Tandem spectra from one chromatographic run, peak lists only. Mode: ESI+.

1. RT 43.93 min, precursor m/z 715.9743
mz, Height
183.9930, 20
356.9521, 20
357.8961, 25
384.6900, 35
386.6970, 54
387.1561, 29
400.7380, 63
425.8880, 18
426.8631, 34
428.7010, 69
442.9480, 25
443.8050, 21
468.8730, 17
470.8730, 75
485.8110, 29
498.9170, 23
509.9060, 18
512.9940, 100
516.7670, 52
523.7560, 55
524.0710, 25
538.8540, 19
539.7670, 21
544.9390, 45
565.8790, 69
580.8210, 47
608.0220, 58
657.9330, 28

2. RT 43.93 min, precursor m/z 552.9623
mz, Height
356.8120, 27
384.7440, 100
426.8151, 70
468.8751, 44
510.9530, 17

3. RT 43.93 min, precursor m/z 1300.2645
mz, Height
134.9110, 6
175.1610, 19
202.0100, 7
203.2331, 7
205.2640, 7
229.2390, 13
287.1110, 5
349.0740, 11
369.3181, 100
369.7971, 19
370.4020, 14
443.5050, 6
483.0861, 11
601.3110, 7
654.6750, 6
656.0341, 7
673.6921, 9
675.3290, 6
676.6660, 10
677.1000, 10
727.6960, 8
753.9470, 12
764.2780, 16
993.0230, 8
1187.0070, 7
1191.4790, 18
1194.1300, 7
1265.0950, 11

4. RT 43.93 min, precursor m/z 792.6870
mz, Height
88.0790, 6
142.0590, 47
184.1181, 100
184.9671, 5
314.2921, 11
396.1690, 5
651.5650, 9
774.9241, 43

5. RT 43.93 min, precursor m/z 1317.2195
mz, Height
110.9980, 14
135.0400, 14
161.1850, 9
172.8540, 18
175.1470, 8
229.9180, 18
354.9500, 13
369.4550, 100
369.9230, 12
370.3061, 13
439.2820, 9
565.8610, 6
603.1400, 14
623.4160, 8
652.4810, 12
653.1860, 10
716.6480, 4
744.0270, 11
880.4340, 14
953.8970, 19
1002.1730, 7
1050.1760, 11
1125.4480, 12
1283.8920, 9

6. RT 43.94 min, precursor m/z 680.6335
mz, Height
71.0890, 15
81.0211, 22
91.0530, 22
95.0121, 42
102.1200, 12
121.0081, 20
123.1630, 24
245.9340, 13
264.1880, 27
311.8850, 12
312.2241, 100
312.9740, 13
313.3210, 64
314.2291, 51
323.9030, 14
380.2371, 12
383.7420, 28
407.3180, 12
441.4680, 13
476.4340, 14
553.2191, 30
553.5450, 21
593.4080, 16
608.4750, 18
611.5080, 13
616.1540, 19
664.2801, 26
664.6371, 24

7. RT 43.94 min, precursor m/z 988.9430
mz, Height
82.9560, 11
109.1300, 18
111.1480, 12
134.9940, 12
136.9950, 9
161.0311, 19
163.2030, 7
261.1090, 13
273.2981, 10
293.2271, 16
303.2210, 40
338.3140, 52
369.4430, 100
404.8350, 7
481.8540, 12
517.5240, 10
522.0941, 24
544.3220, 12
561.4330, 10
606.7100, 8
614.7480, 12
690.9230, 12
693.5670, 7
745.4250, 16
752.3430, 9
788.1420, 11
790.2220, 11
970.8680, 7

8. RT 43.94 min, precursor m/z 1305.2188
mz, Height
110.9870, 8
175.0321, 13
204.1681, 5
242.9540, 6
261.3240, 6
312.3100, 10
313.3551, 10
372.7350, 4
435.1440, 24
446.2650, 11
505.7860, 5
534.3170, 7
565.0211, 11
623.7390, 8
650.7101, 7
680.7581, 100
681.2410, 7
698.9641, 5
702.6640, 5
713.1611, 11
865.2610, 7
979.4690, 8
1005.0250, 6
1022.2490, 5
1048.5820, 7
1103.4530, 11
1203.8280, 8
1305.2010, 9

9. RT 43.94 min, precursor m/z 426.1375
mz, Height
87.0030, 6
100.9670, 14
184.1390, 6
228.8070, 8
229.1190, 8
355.7191, 100
369.7990, 9
373.3151, 4
383.3610, 4
383.8220, 25

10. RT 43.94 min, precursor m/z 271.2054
mz, Height
54.9040, 21
56.9250, 37
67.0820, 14
69.0691, 22
70.9651, 23
81.0260, 22
82.9430, 11
87.9921, 81
95.0431, 34
99.0030, 20
106.9710, 15
109.0970, 40
121.0630, 12
123.1100, 26
130.0650, 39
135.1470, 19
142.0410, 100
145.0661, 11
147.0810, 28
151.0711, 11
159.0491, 22
161.1011, 25
175.1740, 25
197.1340, 25
201.0540, 14
211.1051, 13
229.0221, 28
253.0871, 21

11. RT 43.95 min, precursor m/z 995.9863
mz, Height
80.9910, 23
83.1180, 35
95.1120, 60
108.8810, 13
127.9780, 11
135.0651, 30
166.9091, 11
175.0600, 14
181.0370, 10
199.1390, 25
211.0020, 15
227.9230, 17
232.9820, 28
242.1751, 13
265.2301, 10
294.2590, 13
338.3790, 100
355.0650, 10
369.7041, 13
370.3801, 11
397.8650, 16
547.3740, 11
552.5430, 11
618.2341, 11
708.3300, 20
753.6490, 10
950.7910, 16
995.9731, 69

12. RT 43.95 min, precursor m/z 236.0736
mz, Height
45.0190, 8
55.9740, 25
56.9800, 59
57.9770, 23
74.0300, 7
77.0790, 8
83.0670, 5
95.1130, 40
102.0760, 21
104.0220, 15
105.0560, 13
112.9351, 4
121.0751, 6
122.9970, 7
124.0030, 7
135.0201, 9
140.9680, 57
159.0420, 8
170.9861, 5
178.2240, 5
179.1341, 18
180.0280, 54
194.0490, 7
217.9400, 8
219.0721, 100

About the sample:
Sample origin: Homo sapiens
MS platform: Orbitrap Eclipse
Sample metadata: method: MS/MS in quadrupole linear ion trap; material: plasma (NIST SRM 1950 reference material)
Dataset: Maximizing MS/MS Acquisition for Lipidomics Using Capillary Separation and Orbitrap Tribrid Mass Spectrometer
